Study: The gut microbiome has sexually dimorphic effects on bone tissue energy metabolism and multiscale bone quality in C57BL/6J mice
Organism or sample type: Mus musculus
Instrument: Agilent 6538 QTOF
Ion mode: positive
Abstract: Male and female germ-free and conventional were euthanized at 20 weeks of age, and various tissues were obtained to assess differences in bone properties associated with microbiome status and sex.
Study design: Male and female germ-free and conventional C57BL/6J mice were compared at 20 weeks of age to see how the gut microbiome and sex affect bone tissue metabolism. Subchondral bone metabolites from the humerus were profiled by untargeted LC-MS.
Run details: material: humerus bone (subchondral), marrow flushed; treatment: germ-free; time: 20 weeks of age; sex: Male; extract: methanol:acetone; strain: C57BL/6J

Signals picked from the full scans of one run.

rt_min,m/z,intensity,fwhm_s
18.94,425.210,1.1e3,8
18.94,252.904,1.0e3,12
18.97,136.996,5.5e3,7
18.97,128.948,3.4e3,101
18.97,150.912,2.3e3,98
18.99,162.903,1.4e3,20
19.01,118.907,4.1e3,138
19.01,147.087,2.2e3,41
19.01,172.861,1.6e3,26
19.01,243.936,1.2e3,10
19.03,147.028,3.4e3,238
19.03,102.951,2.3e3,125
19.03,215.119,1.7e3,11
19.03,111.011,1.5e3,12
19.03,104.051,1.1e3,37
19.06,220.932,2.2e3,168
19.06,226.901,1.9e3,14
19.06,270.912,1.5e3,79
19.08,134.891,3.4e3,159
19.08,111.943,2.4e3,132
19.10,132.899,3.3e3,117
19.10,138.994,2.9e3,234
19.10,150.933,2.1e3,102
19.10,111.965,1.9e3,56
19.12,152.901,3.5e3,64
19.12,111.940,2.1e3,11
19.12,301.134,1.5e3,7
19.17,112.987,1.2e3,10
19.19,114.955,4.5e3,95
19.19,158.976,3.1e3,52
19.19,191.938,2.2e3,83
19.24,230.884,4.9e3,147
19.24,149.905,1.9e3,33
19.24,161.981,1.7e3,22
19.24,193.972,1.3e3,11
19.26,193.928,3.3e3,74
19.26,174.143,2.1e3,23
19.26,105.940,1.5e3,8
19.26,305.154,1.4e3,18
19.26,125.091,1.1e3,12
